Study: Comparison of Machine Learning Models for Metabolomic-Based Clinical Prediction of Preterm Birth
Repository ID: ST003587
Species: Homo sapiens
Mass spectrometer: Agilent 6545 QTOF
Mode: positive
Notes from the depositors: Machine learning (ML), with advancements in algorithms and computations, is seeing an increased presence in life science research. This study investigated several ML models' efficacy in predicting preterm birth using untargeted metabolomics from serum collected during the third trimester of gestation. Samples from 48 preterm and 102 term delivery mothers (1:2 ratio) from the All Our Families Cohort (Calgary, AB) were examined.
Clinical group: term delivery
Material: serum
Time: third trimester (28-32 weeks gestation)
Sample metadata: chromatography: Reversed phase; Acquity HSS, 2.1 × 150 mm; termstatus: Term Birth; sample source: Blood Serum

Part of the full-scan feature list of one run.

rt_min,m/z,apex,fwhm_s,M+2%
6.93,157.122,2.8e3,4,-
6.93,203.127,1.9e3,3,-
6.93,153.091,1.5e3,4,-
6.93,202.120,6.5e2,4,-
6.93,443.194,3.5e3,2,-
6.93,125.096,3.2e3,3,-
6.93,282.100,1.8e3,4,-
6.93,142.056,1.5e3,4,-
6.93,302.044,1.3e3,4,-
6.93,287.080,1.2e3,4,-
6.93,107.086,1.1e3,4,-
6.93,471.192,8.9e2,3,-
6.93,465.176,6.9e2,3,-
6.93,162.067,6.2e2,4,-
6.94,132.549,2.6e3,4,-
6.94,112.036,1.2e3,4,-
6.94,271.151,1.1e3,4,-
6.94,298.072,8.5e2,4,-
6.94,367.171,5.9e2,12,-
6.94,226.180,4.7e3,3,-
6.94,244.190,4.0e3,3,-
6.94,167.065,7.5e2,4,-
6.94,326.051,6.4e2,5,-
6.94,198.185,6.0e2,3,-
6.95,209.117,2.0e3,4,-
6.95,135.080,1.5e3,4,-
6.95,212.020,1.2e3,4,-
6.95,223.094,1.4e3,4,-
6.95,514.302,1.3e3,9,-
6.95,433.239,1.2e3,8,-
6.95,439.192,9.3e2,5,-
6.96,241.119,2.9e3,4,-
6.96,536.315,1.2e3,9,-
6.96,411.227,1.0e3,9,-
6.97,423.197,2.2e3,4,-
6.97,251.161,2.1e3,13,-
6.97,279.038,2.1e3,4,-
6.98,163.038,1.4e3,4,-
6.98,158.153,1.2e3,3,-
6.98,217.046,1.1e3,3,-
6.98,455.252,9.7e2,8,-
6.98,355.207,9.0e2,3,-
6.99,316.247,6.5e2,4,-
6.99,193.120,4.1e3,7,-
6.99,263.131,7.8e2,3,-
6.99,558.328,7.5e2,9,-
7.00,337.161,1.6e3,8,-
7.00,580.341,7.0e2,9,-
7.01,265.104,1.9e3,4,-
7.02,169.086,1.3e3,9,-
7.02,477.265,8.0e2,9,-
7.03,209.151,6.7e2,5,-
7.03,295.114,1.2e3,4,-
7.04,253.140,1.7e3,5,-
7.04,483.254,7.9e2,4,-
7.05,186.148,3.5e3,3,-
7.05,173.165,7.8e2,3,-
7.06,233.114,3.2e3,5,-
7.06,265.140,1.4e3,21,-
7.06,447.291,1.2e3,7,-
7.07,337.197,8.5e2,4,-
7.07,491.317,7.9e2,8,-
7.07,119.086,6.3e2,3,-
7.08,158.962,3.0e3,88,-
7.08,236.161,2.5e3,8,-
7.08,381.187,1.3e3,6,-
7.08,292.151,2.3e3,3,-
7.08,535.343,1.6e3,8,-
7.08,230.048,9.0e2,3,-
7.08,133.064,7.9e2,5,-
7.08,580.372,6.8e2,11,-
7.08,291.018,6.6e2,3,-
7.09,421.181,4.1e3,3,-
7.09,291.119,1.4e3,4,-
7.09,223.130,9.8e2,5,-
7.09,189.022,8.9e2,3,-
7.09,235.027,6.1e2,4,-
7.10,221.114,1.7e3,5,-
7.10,142.976,8.9e2,53,-
7.10,274.237,3.8e3,3,-
7.10,253.104,2.4e3,4,-
7.10,128.951,1.3e3,88,-
7.11,623.396,2.9e3,10,-
7.11,579.369,2.3e3,10,-
7.11,315.177,2.3e3,4,-
7.11,285.130,1.9e3,5,-
7.12,211.094,6.1e2,5,-
7.13,171.138,9.0e2,4,-
7.13,367.720,7.7e2,9,-
7.13,667.422,3.2e3,9,-
7.13,389.232,3.0e3,7,-
7.13,711.448,2.3e3,9,-
7.13,407.202,8.7e2,6,-
7.14,153.127,1.2e3,3,-
7.14,327.176,8.4e2,4,-
7.14,367.218,2.2e3,8,-
7.15,341.192,4.7e3,4,-
7.15,389.733,1.3e3,10,-
7.15,535.285,6.7e2,8,-
7.16,309.130,1.1e3,4,-
